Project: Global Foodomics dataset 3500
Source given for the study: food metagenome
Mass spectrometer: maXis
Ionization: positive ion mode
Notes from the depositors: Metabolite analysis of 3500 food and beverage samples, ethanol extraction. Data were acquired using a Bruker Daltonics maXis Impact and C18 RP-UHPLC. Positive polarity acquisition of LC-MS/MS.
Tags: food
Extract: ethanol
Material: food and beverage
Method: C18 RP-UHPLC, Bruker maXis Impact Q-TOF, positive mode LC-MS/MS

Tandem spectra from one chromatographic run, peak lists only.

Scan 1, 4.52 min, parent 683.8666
mz,intensity
120.0825,67
129.1042,18
141.1036,11
169.0994,16
186.1266,13
199.1100,7
217.1373,34
219.1526,100
220.1558,16
227.1065,30
245.1322,21
247.1483,68
248.1508,11
276.1600,9
316.1701,7
318.1853,15
326.1765,30
333.1858,13
403.2152,11
445.2512,7
471.2307,8
473.2464,10
480.2527,16
525.2770,16
525.7781,11
560.7953,18
561.2983,12
579.3231,7

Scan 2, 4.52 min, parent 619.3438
mz,intensity
120.0826,86
136.0775,29
141.1042,11
169.0999,15
185.1676,28
199.1110,9
204.1372,17
213.1640,18
217.1370,44
219.1524,100
220.1561,17
227.1058,42
230.1174,33
245.1328,26
247.1483,64
248.1510,9
326.1757,33
351.2086,30
374.1768,9
450.2776,12
460.7552,18
461.2580,11
473.2484,12
477.9954,12
496.2749,11
540.0146,42
558.0256,12
616.3164,14

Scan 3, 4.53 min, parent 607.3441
mz,intensity
70.0669,8
86.0985,3
133.0626,6
136.0775,18
155.0837,14
183.1519,14
185.1678,17
213.0901,13
213.1626,16
217.1367,13
230.1171,100
231.1207,12
233.1310,3
240.1746,5
245.1323,11
252.1380,10
261.1279,5
269.1666,3
337.2284,29
338.2317,6
365.2243,20
366.2271,5
376.2296,4
399.2084,8
408.1975,4
473.2834,3
581.3534,4
594.3348,6

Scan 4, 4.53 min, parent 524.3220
mz,intensity
86.0980,8
91.0558,3
119.0484,4
120.0826,4
129.0667,3
136.0777,100
137.0807,9
147.0793,3
214.1575,4
215.1428,3
240.1014,8
249.1642,23
250.1673,4
253.1685,5
258.1126,10
271.1812,6
277.1588,7
288.2081,6
371.1991,7
401.2937,8
514.3795,9

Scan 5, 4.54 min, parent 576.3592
mz,intensity
70.0669,15
86.0979,33
127.0885,10
155.0838,23
183.1522,32
211.1474,19
231.1740,38
240.1628,7
283.1727,6
313.6974,10
317.2005,8
331.1978,13
342.2086,41
342.7098,16
356.2063,18
356.7075,7
390.7360,55
391.2373,27
404.7336,100
405.2347,52
405.7366,14
410.2577,22
447.2787,24
447.7798,14
461.2772,19
461.7768,10
467.2802,14
564.3350,9

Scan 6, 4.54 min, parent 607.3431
mz,intensity
70.0675,9
120.0842,4
133.0618,9
136.0778,20
155.0843,14
183.1519,14
185.1677,17
211.1460,4
213.0894,15
213.1635,15
217.1369,12
230.1172,100
231.1199,12
240.1748,6
245.1330,12
252.1385,9
261.1255,5
269.1650,4
302.1578,4
337.2297,27
338.2333,8
365.2259,21
366.2286,4
399.2094,8
408.1970,5
562.2776,4
581.3540,5
594.3347,8

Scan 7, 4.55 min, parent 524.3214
mz,intensity
86.0971,9
112.0872,5
119.0526,6
120.0832,20
129.0683,7
129.1037,6
136.0774,100
137.0815,12
157.1134,5
199.1861,4
217.1367,4
226.0907,4
229.1563,4
233.1701,7
240.0994,5
244.0985,7
244.1339,4
245.1151,4
249.1653,18
253.1691,8
258.1119,18
277.1573,10
284.1440,7
288.2061,7
355.1687,6
371.1991,9
401.2992,7
514.3719,6

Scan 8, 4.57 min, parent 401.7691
mz,intensity
70.0670,17
86.0980,14
110.0729,71
132.1029,5
138.0683,6
166.0628,13
178.1363,25
183.1520,20
206.1310,7
211.1463,14
223.1589,88
224.1615,13
229.1586,16
233.1429,7
234.1258,13
235.1282,4
251.1536,100
252.1565,18
261.1385,5
279.1494,3
319.2169,6
348.2076,3
364.2381,16
365.2443,5
376.2044,14
400.2629,3

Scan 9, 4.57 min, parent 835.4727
mz,intensity
136.0779,65
137.0813,6
169.1359,19
181.1004,40
197.1308,20
229.1581,62
230.1615,8
258.1117,15
264.1389,10
275.1067,18
280.1690,6
292.1335,100
293.1374,14
310.2169,9
326.1756,6
404.1520,8
421.1788,58
422.1823,15
518.2330,6
617.3028,12
624.8849,30
625.3869,20
625.8877,9
686.4077,9
689.4079,10
689.9062,6
730.3868,12
835.4728,52

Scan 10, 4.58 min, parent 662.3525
mz,intensity
84.0829,13
86.0981,22
120.0825,59
129.1037,25
132.1033,14
136.0777,24
155.0842,16
173.1310,69
183.1507,27
201.1267,75
202.1297,12
213.0907,17
230.1167,100
231.1220,16
233.1314,15
235.1502,12
245.1890,22
299.2134,25
300.1965,42
301.2002,14
337.2276,30
365.2255,23
430.7223,12
552.2857,18
593.8127,29
594.3240,26
616.3121,17
622.0392,21

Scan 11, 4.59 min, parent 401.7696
mz,intensity
70.0672,22
86.0985,9
110.0730,53
111.0759,4
138.0679,8
166.0641,33
178.1365,28
179.1413,4
183.1526,15
211.1467,7
223.1586,58
224.1613,9
229.1583,46
230.1615,4
233.1426,13
234.1272,36
235.1310,5
251.1546,100
252.1589,16
261.1391,15
279.1497,10
287.1768,5
346.2264,4
364.2393,42
365.2417,8
376.2039,30
377.2076,8
400.2629,6

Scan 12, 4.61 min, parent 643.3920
mz,intensity
70.0676,8
86.0984,9
120.0811,6
127.0888,22
129.1037,6
136.0770,14
155.0841,68
183.1511,69
184.1557,8
211.1473,64
217.1347,12
226.1216,8
230.1153,8
245.1340,7
245.1876,19
256.1460,5
274.1551,13
284.1423,18
302.1552,20
342.2442,100
343.2441,16
371.2215,7
399.2082,19
484.3014,13
489.3184,7
512.2862,7
513.2950,6
643.3875,14

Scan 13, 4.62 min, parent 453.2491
mz,intensity
70.0669,14
72.0822,12
103.0562,4
120.0825,100
121.0861,10
141.1040,7
143.1198,17
166.0887,45
167.0916,5
169.0996,10
171.1151,12
199.1101,33
200.1126,4
201.1258,5
217.1369,64
218.1403,10
227.1062,62
228.1101,9
245.1322,46
246.1351,8
265.1581,5
268.1688,12
298.1791,6
316.1701,4
326.1771,16
342.1861,5
374.1772,8
387.2472,4

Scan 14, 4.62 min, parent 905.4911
mz,intensity
199.1108,5
217.1367,14
227.1060,32
245.1320,14
265.1588,8
268.1697,13
326.1763,37
327.1789,6
387.2448,7
415.2402,7
471.2312,15
472.2336,4
473.2458,6
491.2579,100
492.2610,27
493.2620,5
542.3051,4
570.3011,16
571.3031,6
638.3284,6
641.3392,6
735.3823,68
736.3858,32
737.3884,8
740.4089,15
741.4119,7
806.4202,4
905.4909,47

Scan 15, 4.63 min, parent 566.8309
mz,intensity
86.0980,20
102.0563,15
138.0949,5
156.1039,8
183.1154,27
184.1163,4
200.1425,9
201.1263,100
202.1289,12
211.1123,8
215.1436,12
226.0843,6
228.1375,8
229.1212,24
230.1248,5
243.1381,15
244.0969,15
253.1686,6
305.1666,9
322.1933,12
324.1965,9
339.1714,5
357.1817,23
435.2795,14
436.2815,5
470.2649,4
515.3401,7
548.3653,10

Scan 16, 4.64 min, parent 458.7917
mz,intensity
70.0671,16
110.0732,60
111.0760,5
120.0811,7
183.1450,7
200.1397,13
212.1048,6
223.1591,18
227.1057,5
229.1572,86
230.1622,18
233.1429,8
251.1525,16
252.1443,5
261.1429,7
279.1525,11
321.2000,6
330.1580,7
331.1682,5
337.1995,5
346.2314,6
347.1873,41
348.1813,16
365.1999,100
366.1976,21
374.2195,5
392.2406,5
450.2897,6

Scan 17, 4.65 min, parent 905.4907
mz,intensity
199.1112,5
217.1368,16
227.1061,34
228.1079,4
245.1317,17
265.1574,7
268.1695,14
298.1819,4
326.1761,37
327.1783,7
387.2452,7
415.2411,7
471.2329,15
473.2479,7
491.2584,100
492.2612,27
493.2635,5
542.3085,4
570.3007,16
571.3032,5
638.3297,6
641.3378,6
735.3828,60
736.3857,31
737.3899,8
740.4088,12
741.4127,5
905.4920,34

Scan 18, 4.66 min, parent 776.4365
mz,intensity
169.1363,8
197.1293,12
230.1165,18
245.1164,100
246.1208,15
296.2025,16
331.1636,14
342.1852,11
355.1684,5
395.2735,8
397.2507,11
427.2741,5
430.2390,5
455.2700,9
472.2961,7
486.2740,6
496.3191,8
555.3398,10
583.3304,30
584.3367,16
608.3517,9
626.3561,11
707.4179,11
708.4210,7
725.4296,21
726.4308,11
774.5361,6
776.4437,20

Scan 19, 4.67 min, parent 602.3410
mz,intensity
86.0981,27
101.0725,20
120.0827,100
121.0847,11
132.1036,12
188.0967,8
191.1201,9
202.0939,7
219.1156,8
233.1683,19
245.1901,41
251.1233,8
261.1652,8
272.1398,14
293.1668,30
307.1646,19
315.6792,9
339.2094,7
371.1944,61
371.6969,28
372.1976,8
375.1870,7
403.1820,53
404.1855,10
406.7149,50
407.2153,23
407.7165,9
585.3271,25

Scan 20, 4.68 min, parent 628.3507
mz,intensity
72.0826,10
104.0543,9
120.0831,12
133.0338,13
150.0604,53
171.1520,44
195.1164,8
199.1108,25
199.1474,22
217.1371,12
227.1059,51
245.1330,17
249.1314,29
292.1708,17
326.1771,14
342.1863,33
358.2177,11
405.2224,11
427.2769,14
455.2714,39
456.2757,13
472.2990,19
475.2296,22
486.2786,12
555.3361,14
583.3334,100
584.3355,40
585.3412,7

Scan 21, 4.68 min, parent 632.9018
mz,intensity
86.0994,22
120.0823,34
133.0340,30
150.0604,71
171.1521,69
183.1515,54
185.1674,49
199.1110,58
199.1458,30
211.1470,22
213.1637,23
217.1363,27
227.1066,79
245.1298,33
249.1315,27
342.1871,72
342.2441,27
343.1910,26
404.7330,23
455.2744,71
456.2755,44
457.2801,21
472.3000,28
473.3054,21
555.3466,24
583.3327,94
584.3358,100
585.3425,62

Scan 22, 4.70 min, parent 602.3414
mz,intensity
86.0981,26
101.0725,22
120.0827,100
121.0857,11
132.1041,8
183.1519,8
188.0973,7
191.1210,7
202.0951,8
219.1167,8
233.1690,16
245.1904,32
251.1228,7
255.1126,7
272.1399,14
293.1678,29
307.1661,15
339.2083,7
371.1956,45
371.6962,18
375.1879,8
403.1833,50
404.1866,11
406.7142,32
407.2167,14
407.7160,7
585.3278,24
586.3313,7

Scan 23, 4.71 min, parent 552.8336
mz,intensity
86.0981,18
101.0726,4
136.0779,79
137.0811,8
175.1220,4
193.1005,100
194.1036,12
214.1586,6
215.1429,11
221.0959,35
222.0993,5
240.1020,8
242.1546,4
243.1383,11
249.1640,5
253.1702,7
258.1129,14
271.1815,12
288.2085,23
334.1819,11
353.1885,6
371.1994,16
384.2689,5
401.2943,24
402.2972,5
514.3802,23
515.3837,7
529.3549,9

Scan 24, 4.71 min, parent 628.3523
mz,intensity
86.0978,20
120.0826,14
133.0340,19
150.0606,48
171.1515,41
183.1526,15
199.1119,32
199.1474,14
227.1069,57
231.1721,20
245.1325,15
249.1309,29
292.1711,15
326.1777,13
342.1882,39
398.7509,14
404.7341,14
447.2791,14
455.2746,44
456.2729,13
461.2769,46
461.7774,13
472.2984,19
475.2266,20
503.8217,13
517.8205,14
583.3328,100
584.3372,31

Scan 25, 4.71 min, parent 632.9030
mz,intensity
70.0673,17
86.0981,37
183.1521,42
211.1472,33
231.1737,64
232.1757,11
313.6976,14
324.2327,12
327.6935,12
376.2242,28
398.7528,34
399.2521,18
404.7323,23
405.2364,16
412.7489,35
413.2487,14
441.3129,14
447.2791,31
447.7810,21
461.2766,100
461.7775,54
462.2780,14
503.8205,31
504.3231,12
517.8190,37
518.3210,32
523.3417,12
574.3641,12

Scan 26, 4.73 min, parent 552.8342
mz,intensity
86.0982,23
101.0728,5
129.0683,5
136.0780,90
137.0813,9
175.1220,5
193.1008,100
194.1037,12
214.1588,7
215.1431,10
221.0959,31
240.1022,9
242.1542,5
243.1384,11
249.1641,5
253.1701,8
258.1132,16
271.1816,14
288.2083,22
334.1819,8
353.1883,6
371.1998,18
384.2684,5
401.2948,23
402.2980,5
514.3805,20
515.3835,6
529.3561,9

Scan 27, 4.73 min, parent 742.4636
mz,intensity
127.0885,14
155.0841,39
183.1526,53
211.1479,78
212.1508,10
217.1376,8
231.1744,27
245.1331,11
274.1594,8
284.1447,21
302.1551,25
324.2342,41
325.2368,8
370.2189,9
371.2152,12
399.2100,33
400.2128,8
441.3152,100
442.3182,26
484.3004,26
485.3037,9
512.2957,34
513.2988,11
597.3865,19
598.3879,7
625.3815,37
626.3851,15
742.4633,61

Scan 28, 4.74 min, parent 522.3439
mz,intensity
70.0674,8
84.0468,9
86.0977,16
110.0723,12
130.0522,61
147.0786,79
148.0807,6
166.0637,20
183.1533,34
211.1471,43
212.1508,6
223.1597,24
234.1264,23
251.1549,100
252.1580,20
260.1658,24
261.1422,9
279.1522,6
308.1992,11
319.2193,6
324.2331,16
364.2414,71
365.2481,24
376.2036,31
377.2070,8
393.2957,6
421.2890,11
461.2953,12

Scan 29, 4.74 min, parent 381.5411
mz,intensity
86.0979,11
91.0575,4
107.0505,5
119.0498,9
136.0781,100
137.0814,4
155.0873,3
183.1539,3
185.1053,3
193.1013,12
194.1068,4
253.1679,6
254.1393,11
271.1786,3
275.1482,3
288.2066,7
298.1118,5
301.1236,13
310.1467,6
315.1288,4
318.6635,3
357.6795,3
373.7051,3
375.2041,10
375.6987,6

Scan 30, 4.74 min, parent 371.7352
mz,intensity
70.0668,16
72.0822,8
86.0983,39
118.0888,11
120.0823,13
127.0889,67
136.0782,34
137.0806,6
138.0814,6
155.0840,100
156.0877,12
183.1528,45
193.1001,15
195.1502,7
199.1278,5
211.1516,7
217.1375,25
223.1474,11
245.1330,13
252.1412,5
256.1476,12
257.1478,6
271.1819,8
274.1576,15
284.1432,64
285.1461,12
288.2068,9
302.1579,14

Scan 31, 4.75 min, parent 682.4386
mz,intensity
86.0981,50
183.1528,40
185.1681,100
211.1476,43
213.1634,52
231.1744,89
324.2337,17
376.2233,15
404.7344,39
405.2346,21
441.3150,30
447.2799,16
448.2862,20
461.2773,33
461.7774,21
462.2838,34
462.7866,19
510.8118,95
511.3141,65
511.8145,19
517.8208,16
553.3580,24
553.8582,16
567.3547,57
567.8567,44
568.3578,15
623.8984,22
624.4000,21

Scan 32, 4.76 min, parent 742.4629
mz,intensity
127.0889,17
155.0842,43
183.1527,68
211.1478,91
212.1515,9
217.1376,8
229.1588,11
231.1748,30
245.1336,13
274.1597,10
284.1436,22
302.1551,26
324.2345,45
326.2142,14
370.2176,10
371.2150,14
399.2107,37
400.2135,8
441.3150,100
442.3170,29
484.2998,28
485.3012,11
512.2957,34
513.2969,11
597.3893,20
625.3816,32
626.3871,14
742.4640,52

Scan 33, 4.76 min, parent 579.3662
mz,intensity
86.0987,19
110.0726,19
129.1044,17
130.0522,48
136.0788,11
147.0782,73
157.1374,8
183.1517,18
211.1484,26
223.1595,8
226.1218,8
251.1565,16
260.1640,34
261.1701,8
279.1478,8
324.2362,7
347.1877,28
348.1794,7
365.2001,100
366.2024,22
393.2414,18
393.7437,8
450.2886,9
461.2983,7
470.3042,9
478.2861,63
479.2857,17
575.3377,9

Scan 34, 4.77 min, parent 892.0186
mz,intensity
136.0777,47
169.1367,16
181.1004,28
183.1523,11
197.1321,15
211.1477,14
258.1131,11
264.1393,8
275.1071,14
292.1346,83
293.1373,14
310.2178,9
342.2453,36
404.1532,7
421.1797,59
422.1829,13
617.3045,13
681.4308,33
681.9317,25
682.4338,10
730.3894,17
731.3922,7
745.9531,10
746.4536,9
787.4136,7
825.9691,9
826.4694,8
892.0182,100

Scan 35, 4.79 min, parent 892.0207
mz,intensity
136.0783,57
169.1371,19
181.1007,36
183.1530,14
197.1329,18
211.1490,15
258.1138,13
264.1400,11
275.1083,16
292.1354,100
293.1377,16
310.2186,10
342.2456,42
343.2477,8
404.1549,9
421.1808,72
422.1838,16
617.3055,15
681.4318,34
681.9343,26
682.4344,10
730.3926,18
731.3954,7
745.9547,11
746.4558,8
825.9717,9
826.4697,8
892.0203,93

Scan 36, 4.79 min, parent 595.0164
mz,intensity
70.0670,17
86.0985,19
120.0837,7
132.1033,14
136.0784,100
137.0815,10
155.0856,9
169.1375,30
181.1008,46
182.1039,5
183.1529,20
197.1331,20
211.1472,10
230.1186,9
245.1907,7
258.0823,7
258.1125,10
264.1382,7
275.1091,11
292.1360,50
293.1377,6
310.2168,7
326.1792,5
342.2511,7
393.2321,9
421.1804,21
422.1830,8
473.2852,7

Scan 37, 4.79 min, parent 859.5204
mz,intensity
169.1370,37
197.1325,28
211.1487,16
230.1183,40
231.1753,25
240.1028,21
258.1140,54
310.2192,16
338.1423,17
409.2167,16
437.2140,26
441.3169,28
454.2397,18
559.3414,16
567.3260,20
615.8847,29
616.3860,20
672.4272,15
730.9672,44
731.4701,40
731.9703,21
744.4385,14
800.9814,14
801.4830,14
850.5164,36
851.0168,38
851.5187,24
859.5223,100

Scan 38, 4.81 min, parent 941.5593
mz,intensity
136.0786,37
169.1373,10
181.1014,22
197.1330,11
211.1490,11
231.1756,12
258.1144,8
275.1090,10
292.1359,58
293.1392,10
421.1819,47
422.1848,11
441.3177,21
615.8855,11
617.3076,11
730.3945,18
730.9695,19
731.3986,7
731.4715,15
787.4175,7
795.4921,7
825.9726,19
826.4748,17
826.9757,9
882.5162,15
883.0176,15
883.5193,8
941.5595,100

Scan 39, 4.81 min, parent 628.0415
mz,intensity
70.0673,11
86.0988,29
118.0890,8
136.0786,100
137.0822,9
169.1379,26
181.1014,55
182.1046,7
183.1539,14
197.1331,19
211.1492,9
231.1756,37
258.0833,6
258.1144,14
264.1400,10
275.1091,20
292.1362,77
293.1395,13
310.2204,7
404.1567,7
421.1815,38
422.1836,9
510.8147,10
511.3164,6
518.2377,5
559.3441,6
598.8388,6
617.3064,10

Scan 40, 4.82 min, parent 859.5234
mz,intensity
169.1374,54
197.1335,42
211.1494,23
212.1080,24
213.0926,17
230.1192,55
231.1760,38
240.1038,36
258.1144,72
310.2204,23
338.1435,25
355.1696,19
409.2194,25
437.2153,35
441.3181,38
454.2397,24
559.3437,21
567.3285,25
615.8862,37
616.3871,26
672.4280,17
730.9705,50
731.4711,44
731.9738,23
850.5172,39
851.0198,44
851.5209,26
859.5251,100

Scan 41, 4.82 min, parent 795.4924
mz,intensity
72.0830,15
86.0983,24
169.1368,23
181.1026,15
183.1552,42
197.1337,23
199.1129,41
209.0974,38
211.1488,49
227.1082,41
231.1761,88
280.1736,54
308.1687,31
324.2372,32
326.1776,48
393.2592,33
421.2542,33
439.2683,33
441.3184,48
478.2774,28
496.2886,19
552.3370,17
566.3345,25
623.8611,15
680.4113,32
680.9120,29
737.4531,22
795.4924,100

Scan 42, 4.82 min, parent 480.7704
mz,intensity
70.0673,8
84.0462,4
86.0982,7
91.0550,8
119.0522,9
136.0787,100
137.0824,9
147.0473,9
155.0832,5
167.0851,5
169.1368,9
181.1007,26
182.1052,4
195.0793,5
197.1324,4
209.0983,4
227.1079,6
275.1103,8
292.1363,21
293.1385,5
338.1457,6
352.6765,5
421.1794,9
436.7348,5
457.7405,11
458.2440,5
459.2478,4
466.2580,5

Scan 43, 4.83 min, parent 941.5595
mz,intensity
136.0786,39
169.1375,11
181.1015,23
197.1331,11
211.1491,12
231.1754,13
258.1148,8
275.1091,10
292.1360,61
293.1390,10
421.1819,48
422.1850,11
441.3177,20
615.8861,11
617.3076,11
730.3943,17
730.9698,19
731.3995,8
731.4708,15
787.4170,7
795.4929,7
825.9730,19
826.4742,17
826.9763,9
882.5162,15
883.0183,14
883.5192,8
941.5600,100

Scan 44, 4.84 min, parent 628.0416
mz,intensity
70.0674,11
86.0987,28
118.0891,9
136.0788,100
137.0818,10
169.1378,27
181.1016,55
182.1046,6
183.1536,15
197.1337,20
211.1496,8
230.1192,5
231.1760,40
258.1149,13
264.1401,11
275.1091,18
292.1363,78
293.1391,13
310.2202,7
404.1558,5
410.2621,5
421.1824,39
422.1846,9
510.8158,10
511.3174,7
598.8373,6
615.8856,5
617.3079,10

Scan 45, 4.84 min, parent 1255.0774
mz,intensity
136.0790,6
181.1019,4
231.1760,4
292.1360,16
421.1824,19
422.1850,4
441.3185,10
617.3085,5
730.3943,9
730.9698,10
731.3994,3
731.4720,8
787.4182,3
795.4930,4
795.9959,4
825.9727,10
826.4752,9
826.9775,4
882.5159,10
883.0182,9
883.5194,4
941.0577,100
941.5589,97
942.0604,54
942.5618,23
943.0637,8
1151.7212,7
1152.7272,4

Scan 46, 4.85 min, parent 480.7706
mz,intensity
70.0668,7
86.0998,6
91.0565,7
119.0514,7
127.0890,4
136.0789,100
137.0829,9
147.0465,8
155.0864,4
167.0858,5
169.1381,14
181.1013,28
182.1057,5
209.0981,5
227.1097,4
258.1167,5
264.1380,4
275.1091,6
292.1355,20
293.1358,5
338.1415,6
352.6725,5
421.1827,8
436.7276,4
457.7419,11
458.2447,6
458.7501,4
466.2555,5

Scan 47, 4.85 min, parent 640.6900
mz,intensity
86.0977,4
91.0569,3
119.0519,6
136.0788,100
137.0812,12
147.0463,6
169.1382,6
181.1019,33
197.1339,5
230.1199,3
231.1763,3
258.0822,5
258.1157,4
264.1397,5
275.1093,8
292.1359,22
293.1389,4
421.1824,5

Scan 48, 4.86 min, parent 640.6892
mz,intensity
70.0669,3
86.0978,3
91.0564,3
119.0510,5
136.0782,100
137.0812,12
147.0474,9
169.1375,10
181.1010,38
182.1031,4
197.1339,4
202.0907,5
231.1761,3
258.0799,5
258.1136,4
264.1400,5
275.1087,10
292.1352,26
293.1383,5
421.1801,5
484.2539,3
563.6329,3
580.3276,4
595.3361,3

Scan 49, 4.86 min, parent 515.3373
mz,intensity
70.0673,11
86.0997,10
110.0735,26
132.1057,5
183.1525,32
200.1450,6
211.1487,24
223.1611,9
233.1422,6
245.1889,11
251.1559,20
261.1401,6
279.1490,5
288.1765,7
342.2457,14
347.1900,22
348.1757,8
365.2021,100
366.2046,21
392.2361,8
393.2474,11
393.7467,5
450.2906,10
461.2545,6
462.2654,5
478.2878,52
479.2937,14
489.2943,10

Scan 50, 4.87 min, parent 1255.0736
mz,intensity
136.0784,12
181.1008,6
211.1478,5
231.1746,6
275.1079,4
292.1351,30
421.1803,29
422.1867,7
441.3163,13
617.3069,7
730.3922,10
730.9672,13
731.3915,5
731.4695,8
787.4137,5
825.9719,11
826.4692,8
826.9713,5
882.5131,11
883.0200,10
883.5150,4
941.0547,100
941.5574,99
942.0577,57
942.5605,26
943.0582,7
1151.7231,8
1152.7214,4

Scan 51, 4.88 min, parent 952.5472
mz,intensity
136.0778,4
169.1371,4
197.1338,4
226.1237,3
263.1447,8
292.1360,3
296.2029,7
297.2049,2
326.1787,4
340.1698,5
342.1879,3
395.2765,4
421.1771,2
425.2574,2
453.2554,6
537.3157,2
545.8121,2
583.3369,4
584.3413,2
635.3603,2
638.3647,3
653.3759,6
654.3813,2
741.9544,2
742.9625,2
902.5150,3
903.0139,3
952.5485,100
